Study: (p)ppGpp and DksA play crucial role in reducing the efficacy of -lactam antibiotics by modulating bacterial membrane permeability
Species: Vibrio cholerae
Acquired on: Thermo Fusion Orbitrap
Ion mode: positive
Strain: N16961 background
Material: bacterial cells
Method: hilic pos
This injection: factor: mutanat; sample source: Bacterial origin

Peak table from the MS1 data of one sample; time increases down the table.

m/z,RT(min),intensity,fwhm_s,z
344.0159,3.98,6.3e3,16,-
685.2036,3.98,5.6e3,85,-
681.4837,4.01,1.4e4,153,-
379.9926,4.01,9.0e3,16,-
300.1377,4.01,7.9e3,25,-
281.2588,4.01,7.0e3,14,-
436.2544,4.01,6.7e3,89,-
94.9297,4.01,5.5e3,14,-
395.1423,4.04,2.2e4,9,-
368.2415,4.04,8.3e3,157,-
513.5724,4.04,8.3e3,27,-
215.8446,4.04,7.8e3,41,-
878.5051,4.04,7.4e3,23,-
903.4288,4.04,7.3e3,19,-
215.1254,4.04,7.2e3,135,-
509.2355,4.04,6.6e3,14,-
905.4263,4.04,6.2e3,11,-
538.1627,4.04,6.2e3,16,-
691.5106,4.04,6.1e3,34,-
362.9740,4.04,6.1e3,53,-
910.3814,4.04,5.7e3,14,-
262.7580,4.07,5.0e4,50,-
318.7196,4.07,2.2e4,46,-
157.1224,4.07,1.9e4,292,-
269.0994,4.07,1.1e4,69,-
843.5988,4.07,1.1e4,30,-
818.3596,4.07,1.1e4,30,1
378.6753,4.07,9.3e3,37,-
380.6725,4.07,8.3e3,43,-
471.3178,4.07,7.2e3,11,-
799.7432,4.07,7.1e3,30,-
497.5983,4.07,7.0e3,44,-
439.6397,4.07,6.7e3,48,-
324.7116,4.07,6.6e3,30,-
172.8514,4.07,6.4e3,44,-
922.3607,4.07,6.1e3,18,-
571.5309,4.07,5.8e3,28,-
924.3582,4.07,5.7e3,18,-
236.9153,4.07,5.3e3,58,-
578.3173,4.07,5.2e3,11,-
264.7554,4.10,2.2e4,51,-
289.7772,4.10,1.7e4,48,-
121.0397,4.10,1.3e4,9,-
505.1836,4.10,1.2e4,88,-
861.5701,4.10,1.2e4,21,-
437.6424,4.10,1.2e4,34,-
345.7385,4.10,1.0e4,32,-
194.1386,4.10,9.6e3,7,-
842.6377,4.10,9.5e3,27,-
482.5587,4.10,9.3e3,44,-
365.7073,4.10,8.3e3,48,-
273.8032,4.10,7.6e3,44,-
931.3110,4.10,7.4e3,11,-
376.6782,4.10,5.4e3,30,-
892.4103,4.10,5.3e3,12,-
121.0860,4.13,4.2e4,181,-
139.9147,4.13,2.5e4,55,-
322.7140,4.13,2.0e4,43,-
116.8910,4.13,1.7e4,46,-
259.1653,4.13,1.6e4,11,-
363.7097,4.13,1.4e4,46,-
82.0527,4.13,1.4e4,237,-
347.7358,4.13,1.1e4,34,-
512.1739,4.13,1.1e4,19,-
887.4546,4.13,1.0e4,23,-
429.9141,4.13,9.7e3,19,-
880.5017,4.13,9.4e3,21,-
495.6010,4.13,8.9e3,48,-
908.3847,4.13,7.7e3,21,-
868.5227,4.13,7.5e3,16,-
901.4313,4.13,7.4e3,25,-
435.6451,4.13,7.2e3,32,-
302.1460,4.13,6.2e3,23,-
884.4967,4.13,5.5e3,21,-
349.7331,4.13,5.4e3,37,-
834.6490,4.13,5.2e3,19,-
250.2013,4.16,5.1e4,343,-
114.8939,4.16,4.5e4,55,-
338.6881,4.16,3.3e4,50,-
246.7840,4.16,2.5e4,37,-
96.9219,4.16,2.0e4,57,-
287.7798,4.16,1.9e4,46,-
297.1211,4.16,1.5e4,9,-
822.6694,4.16,1.3e4,25,-
534.2911,4.16,1.0e4,62,-
820.6723,4.16,1.0e4,25,-
431.9113,4.16,9.3e3,19,-
882.4995,4.16,9.0e3,25,-
494.2283,4.16,8.8e3,7,-
864.5281,4.16,8.7e3,27,-
862.5309,4.16,8.1e3,21,-
841.6018,4.16,7.5e3,25,-
134.0812,4.16,7.0e3,9,-
266.7530,4.16,6.9e3,37,-
260.0878,4.16,6.8e3,16,-
317.2185,4.16,6.8e3,7,-
220.9016,4.16,6.6e3,66,-
569.5336,4.16,6.5e3,19,-
456.6025,4.16,6.3e3,37,-
188.1281,4.16,6.1e3,16,-
611.1848,4.16,6.0e3,50,-
889.4521,4.16,6.0e3,23,-
175.1077,4.16,5.2e3,11,-
293.1959,4.16,5.2e3,25,-
260.7609,4.19,5.0e4,48,-
484.2542,4.19,4.9e4,157,-
291.2166,4.19,4.0e4,354,-
320.7167,4.19,3.2e4,37,-
394.6493,4.19,2.7e4,35,-
367.2381,4.19,2.4e4,164,-
244.7869,4.19,2.4e4,46,-
396.6466,4.19,2.2e4,32,-
242.0772,4.19,2.0e4,19,-
213.8472,4.19,1.4e4,55,-
414.6180,4.19,1.2e4,39,-
866.5254,4.19,1.2e4,28,-
684.2031,4.19,1.2e4,88,-
248.7813,4.19,1.1e4,41,-
859.5728,4.19,1.0e4,30,-
466.5846,4.19,9.9e3,43,-
906.3877,4.19,8.9e3,16,-
863.5674,4.19,8.4e3,19,-
284.2948,4.19,7.8e3,117,-
340.0073,4.19,7.3e3,16,-
419.6712,4.19,6.6e3,27,-
883.4604,4.19,6.0e3,16,-
929.3138,4.19,5.8e3,16,-
196.9523,4.19,5.7e3,55,-
500.8148,4.19,5.4e3,7,-
489.8697,4.19,5.3e3,14,-
138.0663,4.22,5.2e4,133,-
123.0792,4.22,3.6e4,237,-
292.9937,4.22,3.1e4,12,-
487.1785,4.22,2.5e4,16,-
487.2877,4.22,2.1e4,12,-
536.1656,4.22,1.5e4,204,-
838.6432,4.22,1.5e4,25,-
598.4176,4.22,1.3e4,19,-
836.6462,4.22,1.3e4,27,-
440.8588,4.22,1.1e4,11,-
368.9237,4.22,1.1e4,9,-
824.6663,4.22,9.1e3,27,-
564.3380,4.22,8.9e3,143,-
885.4575,4.22,7.9e3,30,-
442.8563,4.22,7.7e3,11,-
381.2174,4.22,7.1e3,67,-
350.9524,4.22,6.9e3,11,-
345.2134,4.22,6.5e3,19,-
426.8825,4.22,6.0e3,9,-
224.7931,4.22,5.8e3,19,-
389.0951,4.22,5.5e3,48,-
502.2648,4.22,5.3e3,48,-
334.6934,4.25,3.4e4,50,-
460.2694,4.25,2.7e4,7,-
94.0653,4.25,2.6e4,357,-
355.1361,4.25,2.6e4,11,-
796.7846,4.25,2.2e4,21,-
798.7817,4.25,2.0e4,21,-
817.7140,4.25,2.0e4,27,-
756.9227,4.25,1.8e4,18,-
777.8524,4.25,1.8e4,18,-
366.9264,4.25,1.8e4,12,-
819.7110,4.25,1.7e4,25,-
754.9260,4.25,1.7e4,14,-
752.9286,4.25,1.6e4,9,-
775.8550,4.25,1.6e4,28,-
794.7874,4.25,1.6e4,27,-
815.7168,4.25,1.5e4,21,-
840.6406,4.25,1.4e4,30,-
821.7083,4.25,1.4e4,27,-
773.8581,4.25,1.4e4,25,-
779.8496,4.25,1.4e4,18,-
800.7790,4.25,1.3e4,25,-
380.1315,4.25,1.2e4,18,-
801.7400,4.25,1.2e4,27,-
845.5959,4.25,1.1e4,27,-
803.7374,4.25,1.0e4,27,-
277.0197,4.25,9.3e3,14,-
857.5756,4.25,9.2e3,27,-
778.8136,4.25,8.5e3,25,-
376.2596,4.25,8.2e3,74,-
516.7889,4.25,8.1e3,9,-
170.8544,4.25,7.5e3,53,-
98.9189,4.25,7.5e3,53,-
298.0969,4.25,7.2e3,71,-
847.5930,4.25,7.1e3,25,-
306.2640,4.25,7.0e3,51,-
826.6638,4.25,6.9e3,27,-
298.7258,4.25,6.8e3,12,-
823.7053,4.25,6.7e3,18,-
813.7194,4.25,6.6e3,25,-
424.8850,4.25,6.1e3,7,-
844.6351,4.25,6.1e3,19,-
234.1337,4.25,5.3e3,19,-
336.3109,4.28,3.2e4,341,-
470.5792,4.28,2.5e4,46,-
297.0582,4.28,2.3e4,122,-
188.8252,4.28,1.7e4,51,-
266.0748,4.28,1.7e4,19,-
355.9813,4.28,1.4e4,19,-
398.6440,4.28,1.0e4,35,-
223.9722,4.28,8.8e3,9,-
354.2258,4.28,7.8e3,80,-
511.5751,4.28,7.4e3,37,-
287.2217,4.28,6.6e3,57,-
156.9840,4.28,6.0e3,53,-
136.1050,4.28,5.9e3,50,-
302.7456,4.28,5.8e3,25,-
115.0503,4.28,5.3e3,23,-
336.6907,4.31,5.2e4,48,-
680.4803,4.31,2.7e4,184,-
486.5532,4.31,1.9e4,44,-
392.6520,4.31,1.5e4,30,-
485.2577,4.31,1.5e4,153,-
542.5145,4.31,1.2e4,34,-
340.6855,4.31,1.2e4,44,-
172.0944,4.31,1.2e4,9,-
558.4888,4.31,1.2e4,32,-
452.6078,4.31,1.1e4,39,-
562.4831,4.31,9.6e3,43,-
148.0969,4.31,7.8e3,9,-
474.5741,4.31,7.4e3,39,-
490.5480,4.31,6.9e3,28,-
280.0331,4.31,6.8e3,18,-
291.7748,4.31,6.0e3,19,-
314.2174,4.31,5.6e3,93,-
279.0934,4.34,5.1e4,341,-
124.0394,4.34,4.3e4,209,-
186.8283,4.34,2.6e4,53,-
276.1079,4.34,2.0e4,21,-
484.5559,4.34,1.8e4,35,-
342.0868,4.34,1.4e4,14,-
472.5766,4.34,1.4e4,34,-
634.4182,4.34,9.6e3,14,-
271.8059,4.34,8.4e3,51,-
792.7904,4.34,8.3e3,23,-
780.8107,4.34,7.0e3,25,-
323.2986,4.34,5.6e3,28,-
585.5075,4.34,5.5e3,14,-
616.4474,4.34,5.3e3,30,-
353.2224,4.37,2.8e4,160,-
410.6233,4.37,2.8e4,32,-
412.6206,4.37,2.3e4,44,-
361.7124,4.37,1.3e4,39,-
546.5090,4.37,1.2e4,35,-
454.6052,4.37,1.0e4,48,-
421.6684,4.37,9.8e3,28,-
373.8893,4.37,8.8e3,28,-
526.5406,4.37,7.7e3,28,-
226.1802,4.37,7.1e3,55,-
359.9835,4.37,7.1e3,99,-
587.5048,4.37,7.0e3,14,-
409.2717,4.37,6.4e3,126,-
523.7519,4.37,6.2e3,9,-
391.8607,4.37,6.0e3,21,-
235.1904,4.37,5.4e3,62,-
243.0015,4.37,5.3e3,21,-
602.4704,4.37,5.2e3,23,-
175.0017,4.40,6.8e4,11,-
319.2843,4.40,3.7e4,346,-
468.5819,4.40,2.2e4,46,-
202.1438,4.40,2.2e4,25,-
314.0637,4.40,2.1e4,16,-
372.2494,4.40,2.0e4,16,-
544.5119,4.40,1.6e4,30,-
263.1390,4.40,1.5e4,11,-
408.6261,4.40,1.4e4,32,-
488.5507,4.40,1.3e4,43,-
560.4859,4.40,1.2e4,46,-
299.9567,4.40,1.2e4,25,-
430.3023,4.40,1.1e4,9,-
618.4444,4.40,1.1e4,27,-
148.0605,4.40,1.0e4,12,-
410.2053,4.40,9.6e3,11,-
337.3143,4.40,8.8e3,74,-
620.4416,4.40,8.3e3,41,-
256.0695,4.40,7.7e3,9,-
247.0939,4.40,7.6e3,94,-
694.3741,4.40,7.3e3,32,-
692.3771,4.40,6.9e3,23,-
124.0870,4.40,6.7e3,53,-
374.2287,4.40,6.3e3,9,-
282.2793,4.40,6.2e3,124,-
522.5974,4.40,5.6e3,60,-
632.4211,4.40,5.2e3,16,-
322.2952,4.43,3.1e4,350,-
304.2999,4.43,2.6e4,28,-
402.2124,4.43,2.4e4,11,1
738.5279,4.43,2.3e4,7,-
230.2479,4.43,1.7e4,9,-
326.1096,4.43,1.2e4,27,-
302.3054,4.43,1.1e4,12,-
227.1754,4.43,9.4e3,16,-
304.7428,4.43,8.1e3,30,-
636.4157,4.43,5.8e3,43,-
200.1838,4.43,5.3e3,11,-
468.0086,4.45,1.2e4,20,-
246.1272,4.45,7.6e3,23,-
541.9413,4.45,6.3e3,18,-
264.2534,4.45,5.3e3,53,-
306.8342,4.48,1.6e4,11,-
320.0090,4.48,1.3e4,20,-
290.8602,4.48,9.6e3,12,-
382.7641,4.48,8.5e3,11,-
380.7668,4.48,8.1e3,11,-
172.1526,4.48,6.8e3,89,-
306.2429,4.48,6.6e3,98,-
360.2131,4.48,6.1e3,14,-
281.0090,4.48,5.8e3,14,-
418.9634,4.48,5.6e3,12,-
299.0541,4.48,5.6e3,44,-
168.0655,4.48,5.5e3,37,-
194.9456,4.51,2.2e4,12,-
268.8783,4.51,1.5e4,11,-
232.9016,4.51,1.5e4,12,-
216.9276,4.51,1.0e4,11,-
137.1325,4.51,9.1e3,140,-
543.9385,4.51,7.6e3,16,-
364.7928,4.51,6.9e3,9,-
508.8699,4.51,6.8e3,11,-
456.6965,4.51,6.6e3,9,-
366.7902,4.51,6.4e3,7,-
75.0999,4.51,6.3e3,86,-
99.0805,4.51,5.8e3,81,-
180.1019,4.54,3.4e4,20,-
378.1021,4.54,1.4e4,20,-
839.2887,4.54,9.4e3,51,-
317.9281,4.54,9.1e3,21,-
131.0492,4.54,8.2e3,23,-
252.1806,4.54,8.1e3,254,-
584.4017,4.54,7.8e3,7,-
167.0833,4.54,7.6e3,21,-
470.0061,4.54,7.5e3,16,-
448.2543,4.54,7.5e3,153,-
451.1730,4.54,5.9e3,7,-
407.9183,4.57,4.1e4,20,1
241.9980,4.57,4.1e4,27,-
103.0544,4.57,2.6e4,23,-
364.0654,4.57,1.9e4,20,-
315.9307,4.57,1.8e4,27,-
224.0778,4.57,1.8e4,20,-
118.0652,4.57,1.3e4,28,-
559.7782,4.57,1.1e4,16,-
631.7137,4.57,1.1e4,18,-
555.7835,4.57,1.1e4,14,-
304.0794,4.57,8.1e3,23,-
146.0601,4.57,7.5e3,20,-
613.7423,4.57,7.4e3,12,-
375.8865,4.57,7.4e3,23,-
243.9962,4.57,7.3e3,12,-
123.0917,4.57,7.1e3,32,-
144.9822,4.57,5.8e3,14,-
705.6460,4.57,5.8e3,11,-
483.8482,4.60,3.0e4,20,-
481.8509,4.60,2.4e4,18,-
328.1270,4.60,2.1e4,12,-
186.0761,4.60,2.1e4,23,-
460.2696,4.60,1.6e4,9,-
226.0241,4.60,1.4e4,23,-
149.0598,4.60,1.4e4,27,-
721.5068,4.60,1.3e4,32,-
465.1694,4.60,1.1e4,14,-
247.2170,4.60,1.0e4,9,-
243.1340,4.60,9.3e3,18,-
629.0084,4.60,9.0e3,12,-
246.1449,4.60,9.0e3,32,-
219.0764,4.60,8.7e3,27,-
707.6436,4.60,8.6e3,12,-
631.0057,4.60,7.9e3,12,-
701.4096,4.60,7.4e3,55,-
543.8042,4.60,7.2e3,16,-
451.9002,4.60,6.6e3,12,-
258.0375,4.60,6.3e3,16,-
354.9415,4.60,6.0e3,12,-
555.0759,4.60,5.8e3,11,-
395.9390,4.60,5.4e3,7,-
691.6693,4.60,5.3e3,14,-
333.9857,4.63,7.3e4,18,1
290.1711,4.63,6.1e4,11,-
222.0972,4.63,5.3e4,21,-
318.0118,4.63,3.5e4,20,-
208.0137,4.63,3.4e4,21,-
219.1340,4.63,2.4e4,18,-
391.9444,4.63,2.3e4,18,-
467.8742,4.63,2.3e4,18,-
465.8770,4.63,1.9e4,20,-
557.7808,4.63,1.8e4,18,-
485.8455,4.63,1.6e4,16,-
393.9417,4.63,1.6e4,18,-
610.1845,4.63,1.3e4,142,-
541.8068,4.63,1.3e4,18,-
411.9132,4.63,1.1e4,18,-
430.2438,4.63,1.1e4,92,-
133.0990,4.63,9.8e3,23,-
262.8758,4.63,9.7e3,9,-
617.7366,4.63,9.4e3,16,-
615.7393,4.63,9.3e3,16,-
539.8095,4.63,8.4e3,14,-
613.0344,4.63,8.2e3,9,-
615.0316,4.63,6.8e3,11,-
